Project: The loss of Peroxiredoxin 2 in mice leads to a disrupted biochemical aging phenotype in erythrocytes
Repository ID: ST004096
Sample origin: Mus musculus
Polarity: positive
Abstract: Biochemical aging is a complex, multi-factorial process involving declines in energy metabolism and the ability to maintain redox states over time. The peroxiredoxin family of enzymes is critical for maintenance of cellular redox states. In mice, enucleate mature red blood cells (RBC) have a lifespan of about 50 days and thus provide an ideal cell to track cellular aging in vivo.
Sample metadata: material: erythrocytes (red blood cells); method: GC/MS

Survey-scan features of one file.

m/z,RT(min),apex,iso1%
216.3,6.43,1.7e5,-
111.8,6.43,9.3e4,-
71.0,6.43,9.0e4,-
57.7,6.43,7.2e4,-
169.8,6.44,9.7e4,18
59.1,6.44,9.6e4,-
194.6,6.45,8.1e4,-
68.1,6.46,3.4e5,-
111.1,6.46,2.8e5,-
70.1,6.46,2.3e5,-
54.1,6.46,1.8e5,-
84.1,6.46,1.8e5,-
82.1,6.46,1.8e5,-
223.1,6.46,1.7e5,-
97.2,6.46,1.5e5,-
67.1,6.46,1.4e5,-
110.1,6.46,1.3e5,-
57.1,6.46,1.3e5,-
55.1,6.46,1.2e5,-
167.1,6.46,8.5e4,-
341.1,6.46,3.2e5,28
195.2,6.46,2.3e5,-
209.2,6.46,1.9e5,20
58.1,6.46,1.4e5,-
342.0,6.46,1.2e5,-
83.1,6.46,1.1e5,-
429.1,6.46,9.7e4,-
325.0,6.46,9.5e4,-
125.7,6.46,9.2e4,-
193.2,6.46,9.0e4,-
192.2,6.46,7.0e4,-
80.2,6.47,6.8e4,-
76.1,6.48,9.0e4,-
146.3,6.49,1.5e5,-
100.1,6.49,7.2e4,-
133.1,6.49,1.9e5,-
206.6,6.49,1.7e5,-
248.2,6.50,2.8e5,-
59.1,6.50,1.0e5,-
249.2,6.50,9.0e4,-
86.1,6.50,1.4e5,-
253.2,6.53,7.9e4,-
140.3,6.54,1.5e5,-
133.1,6.54,9.8e4,-
125.1,6.54,3.5e5,11
72.1,6.54,3.4e5,-
213.3,6.54,3.3e5,16
56.1,6.54,3.3e5,-
97.2,6.54,2.1e5,-
68.1,6.54,1.6e5,-
70.2,6.54,1.4e5,-
177.2,6.54,1.2e5,19
124.3,6.54,1.1e5,-
104.1,6.54,1.1e5,-
96.1,6.54,1.1e5,-
111.1,6.54,1.0e5,-
120.0,6.54,9.4e4,-
193.1,6.54,8.8e4,-
98.1,6.54,8.6e4,-
54.0,6.54,8.4e4,-
82.2,6.54,8.1e4,-
95.3,6.54,7.8e4,-
198.2,6.54,7.7e4,-
170.1,6.54,7.4e4,-
117.2,6.54,7.1e4,-
212.8,6.54,1.5e5,-
281.4,6.54,1.3e5,-
162.1,6.54,9.9e4,-
55.1,6.54,9.6e4,-
78.0,6.54,8.0e4,-
142.9,6.54,7.8e4,-
145.8,6.55,7.3e4,-
146.2,6.55,9.3e4,-
299.1,6.56,1.4e5,-
129.1,6.57,8.7e4,-
68.9,6.59,9.8e4,-
208.1,6.59,2.0e5,-
72.1,6.59,1.4e5,-
209.1,6.59,1.1e5,-
299.3,6.59,7.0e4,-
298.9,6.60,6.9e4,-
133.2,6.62,7.1e4,-
193.1,6.62,7.6e4,-
58.2,6.62,7.6e4,-
148.2,6.63,1.5e5,-
283.1,6.64,1.1e5,-
281.2,6.65,2.4e5,32
466.3,6.65,1.9e5,28
72.3,6.65,1.3e5,-
468.3,6.65,1.1e5,-
59.1,6.65,1.1e5,-
285.2,6.65,8.9e4,21
149.1,6.66,9.7e4,-
170.1,6.67,8.1e4,-
132.8,6.69,7.5e4,-
66.1,6.69,9.3e4,-
72.5,6.70,1.9e5,-
193.2,6.72,7.3e4,-
100.0,6.72,7.5e4,-
86.1,6.73,7.0e4,-
410.3,6.75,3.3e5,39
225.2,6.75,3.0e5,15
205.3,6.75,1.6e5,-
282.2,6.75,1.4e5,-
148.1,6.75,1.3e5,-
131.1,6.75,9.6e4,-
297.5,6.75,9.4e4,-
265.1,6.75,8.4e4,-
283.2,6.75,8.3e4,-
306.1,6.75,7.6e4,-
267.1,6.75,6.8e4,-
168.2,6.76,2.7e5,-
211.2,6.76,2.2e5,18
296.1,6.76,2.2e5,-
151.1,6.76,2.0e5,-
221.2,6.76,1.5e5,-
76.3,6.76,1.5e5,-
229.1,6.76,1.4e5,-
322.1,6.76,1.3e5,28
232.0,6.76,1.1e5,-
190.4,6.76,1.1e5,-
189.0,6.76,1.0e5,-
247.3,6.76,8.7e4,-
234.1,6.76,8.7e4,-
59.1,6.76,8.6e4,-
294.1,6.76,7.3e4,-
186.1,6.76,7.2e4,-
280.1,6.76,1.7e5,-
146.2,6.76,1.5e5,-
167.8,6.76,1.3e5,-
192.2,6.76,9.1e4,-
249.2,6.77,1.1e5,-
279.1,6.77,3.4e5,-
191.1,6.77,2.7e5,-
297.0,6.77,1.6e5,-
298.1,6.77,1.4e5,-
70.1,6.77,1.1e5,-
248.1,6.77,1.1e5,-
71.1,6.77,1.1e5,-
133.1,6.77,1.0e5,-
293.4,6.77,7.8e4,-
167.2,6.77,7.6e4,-
77.1,6.78,3.0e5,-
193.1,6.78,1.4e5,-
100.1,6.78,1.3e5,-
69.0,6.78,1.0e5,-
71.9,6.78,2.6e5,-
204.4,6.78,1.1e5,-
186.2,6.79,8.6e4,-
144.2,6.79,7.4e4,-
116.0,6.79,7.0e4,-
188.2,6.79,6.9e4,-
76.0,6.81,8.7e4,-
86.1,6.82,2.8e5,-
72.4,6.84,1.1e5,-
245.2,6.84,8.8e4,-
146.6,6.85,1.8e5,-
221.2,6.87,1.1e5,-
280.8,6.87,1.2e5,-
220.8,6.87,8.0e4,-
267.2,6.87,7.6e4,-
95.6,6.89,9.5e4,-
298.9,6.90,7.1e4,-
190.2,6.91,1.0e5,-
202.0,6.91,9.6e4,-
99.6,6.91,7.8e4,-
133.1,6.91,2.9e5,16
278.3,6.91,2.7e5,32
217.3,6.91,2.7e5,-
116.1,6.91,2.6e5,-
71.9,6.91,2.6e5,-
306.0,6.91,2.1e5,9
131.1,6.91,1.5e5,-
132.1,6.91,1.4e5,-
189.2,6.91,1.2e5,-
191.2,6.91,1.2e5,-
101.1,6.91,1.1e5,-
115.1,6.91,1.1e5,-
70.0,6.91,1.0e5,-
145.4,6.91,9.7e4,-
277.7,6.91,9.4e4,-
221.3,6.91,9.3e4,-
103.1,6.91,7.3e4,-
201.1,6.91,6.9e4,-
211.1,6.91,6.8e4,-
130.2,6.91,6.8e4,-
240.3,6.91,3.3e5,-
188.1,6.91,3.1e5,-
216.2,6.91,2.4e5,-
59.1,6.91,1.9e5,-
117.1,6.91,1.7e5,-
58.1,6.91,1.3e5,-
113.9,6.91,9.8e4,-
76.1,6.91,7.5e4,-
255.2,6.92,2.7e5,-
132.8,6.92,2.1e5,-
113.1,6.92,1.7e5,-
182.2,6.92,1.1e5,-
254.5,6.92,8.9e4,-
238.9,6.92,8.1e4,-
98.2,6.92,7.8e4,12
209.0,6.92,7.3e4,-
213.0,6.92,6.9e4,-
257.2,6.92,1.5e5,-
86.1,6.92,8.2e4,-
66.1,6.92,7.7e4,-
253.0,6.92,6.8e4,-
181.1,6.93,9.1e4,-
215.2,6.94,1.2e5,-
221.3,6.96,1.6e5,22
221.0,6.96,1.7e5,21
198.1,6.96,8.2e4,-
72.1,6.97,1.0e5,-
281.1,6.97,9.2e4,-
59.2,7.00,9.0e4,-
193.1,7.00,7.6e4,-
147.9,7.00,7.2e4,-
281.3,7.01,8.7e4,-
96.0,7.02,8.1e4,-
149.2,7.02,7.6e4,-
202.4,7.03,6.9e4,-
170.1,7.03,8.2e4,-
71.1,7.04,8.1e4,-
86.2,7.04,7.1e4,-
75.1,7.04,2.8e5,-
126.1,7.04,1.8e5,-
172.2,7.04,1.6e5,-
117.0,7.04,1.6e5,-
115.2,7.04,1.5e5,-
215.3,7.04,1.4e5,-
58.1,7.04,1.3e5,-
100.1,7.04,9.7e4,-
98.0,7.04,9.5e4,-
116.1,7.04,7.7e4,-
120.0,7.04,9.5e4,-
191.0,7.06,7.5e4,-
192.3,7.07,7.4e4,-
209.1,7.08,1.0e5,-
69.0,7.08,1.5e5,-
155.2,7.08,1.1e5,-
57.1,7.08,8.0e4,-
206.2,7.09,8.9e4,-
111.1,7.10,1.7e5,-
296.3,7.10,1.2e5,30
120.1,7.10,7.9e4,-
56.1,7.10,1.6e5,-
84.2,7.10,8.6e4,-
68.2,7.10,7.5e4,-
76.1,7.10,7.3e4,-
55.0,7.10,7.1e4,-
77.8,7.10,7.1e4,-
77.1,7.11,2.2e5,-
148.1,7.11,1.6e5,-
102.1,7.11,8.1e4,-
82.2,7.11,7.0e4,-
292.2,7.11,2.0e5,-
203.2,7.11,1.4e5,-
217.0,7.11,1.1e5,-
116.1,7.11,9.7e4,-
293.2,7.11,9.7e4,-
131.3,7.11,7.4e4,-
220.2,7.11,2.5e5,-
101.1,7.11,2.4e5,-
72.0,7.11,2.4e5,-
221.2,7.11,2.0e5,22
57.1,7.11,1.8e5,-
128.2,7.11,1.5e5,-
202.3,7.11,1.5e5,-
133.1,7.11,1.4e5,-
131.1,7.11,1.3e5,-
130.1,7.11,1.2e5,-
100.1,7.11,1.2e5,-
132.1,7.11,9.6e4,-
149.2,7.11,7.6e4,-
192.8,7.11,7.2e4,-
59.1,7.11,6.9e4,-
191.0,7.12,9.9e4,-
148.9,7.12,9.7e4,-
58.3,7.12,9.1e4,-
206.5,7.12,1.4e5,-
281.2,7.12,1.1e5,-
87.2,7.12,6.9e4,-
85.8,7.13,1.9e5,-
69.2,7.13,7.1e4,-
146.2,7.14,7.3e4,-
100.1,7.15,7.1e4,-
223.0,7.18,1.1e5,-
283.2,7.18,6.9e4,-
74.1,7.18,9.6e4,-
311.2,7.18,6.8e4,-
193.2,7.19,7.3e4,-
86.2,7.20,2.0e5,-
72.7,7.21,3.1e5,-
209.1,7.24,1.0e5,-
125.0,7.25,1.5e5,-
96.5,7.25,8.9e4,-
213.2,7.25,8.0e4,-
267.4,7.25,7.9e4,-
282.1,7.25,1.8e5,24
267.1,7.25,8.8e4,28
198.0,7.25,8.1e4,-
72.2,7.25,1.4e5,-
112.1,7.26,1.7e5,-
191.1,7.26,6.8e4,-
111.5,7.27,7.7e4,-
58.1,7.28,1.8e5,-
206.5,7.29,1.5e5,-
96.0,7.29,7.4e4,-
209.1,7.29,7.2e4,-
373.1,7.30,2.5e5,28
86.1,7.30,8.8e4,-
114.3,7.32,7.6e4,-
68.9,7.33,9.2e4,-
270.2,7.33,9.0e4,23
86.0,7.36,1.5e5,-
181.1,7.36,7.0e4,-
209.1,7.38,8.1e4,-
208.1,7.38,1.4e5,-
74.1,7.38,8.4e4,-
98.3,7.39,7.1e4,-
72.3,7.39,1.6e5,-
76.0,7.40,7.4e4,-
206.3,7.40,7.9e4,-
125.4,7.41,3.4e5,-
56.2,7.41,1.1e5,-
68.1,7.41,8.2e4,-
124.1,7.42,1.0e5,-
70.1,7.42,8.0e4,-
69.0,7.45,9.5e4,-
72.5,7.45,1.6e5,-
191.2,7.46,8.4e4,-
248.2,7.46,7.6e4,-
281.1,7.47,1.2e5,22
208.3,7.47,7.8e4,-
146.9,7.47,3.0e5,-
119.9,7.48,7.1e4,-
148.0,7.49,1.0e5,-
241.3,7.50,1.3e5,12
72.1,7.50,1.3e5,-
96.1,7.51,7.7e4,-
191.0,7.51,7.7e4,-
209.1,7.52,8.5e4,-
281.2,7.52,1.2e5,-
146.4,7.54,9.7e4,-
72.7,7.55,3.1e5,-
206.4,7.57,8.7e4,-
59.1,7.57,6.8e4,-
69.0,7.58,1.0e5,-
86.2,7.62,6.9e4,-
206.4,7.63,9.7e4,-
209.3,7.63,7.5e4,-
209.1,7.65,1.3e5,-
252.2,7.65,1.0e5,-
96.2,7.65,9.6e4,-
72.0,7.65,9.2e4,-
174.1,7.67,9.8e4,-
146.3,7.67,1.7e5,-
188.2,7.67,1.2e5,23
69.1,7.68,9.0e4,-
76.0,7.69,9.7e4,-
163.0,7.69,2.2e5,13
281.1,7.71,1.5e5,-
209.1,7.71,8.0e4,-
146.7,7.72,1.6e5,-
58.1,7.74,1.7e5,-
124.1,7.74,1.0e5,-
70.0,7.74,6.8e4,-
221.0,7.76,7.4e4,-
96.0,7.76,7.0e4,-
281.2,7.76,3.0e5,28
206.3,7.77,7.5e4,-
191.0,7.81,7.2e4,-
146.2,7.81,1.5e5,-
145.3,7.81,9.2e4,-
152.2,7.82,1.3e5,-
177.1,7.82,1.2e5,-
131.1,7.82,9.9e4,-
59.1,7.82,7.6e4,-
150.1,7.82,1.8e5,-
66.1,7.82,9.7e4,-
189.7,7.83,2.4e5,-
79.1,7.83,1.7e5,-
69.1,7.83,1.0e5,-
117.1,7.83,9.7e4,-
134.1,7.83,8.1e4,-
133.2,7.83,3.0e5,-
78.1,7.83,2.5e5,-
119.1,7.83,1.7e5,-
51.2,7.83,1.4e5,-
103.0,7.83,1.2e5,-
56.1,7.83,1.2e5,-
106.1,7.83,8.3e4,-
115.0,7.83,8.1e4,-
55.2,7.83,7.0e4,-
65.1,7.84,3.2e5,-
90.1,7.84,3.0e5,-
105.1,7.84,2.9e5,-
285.1,7.84,2.9e5,27
280.1,7.84,2.6e5,-
191.2,7.84,2.5e5,-
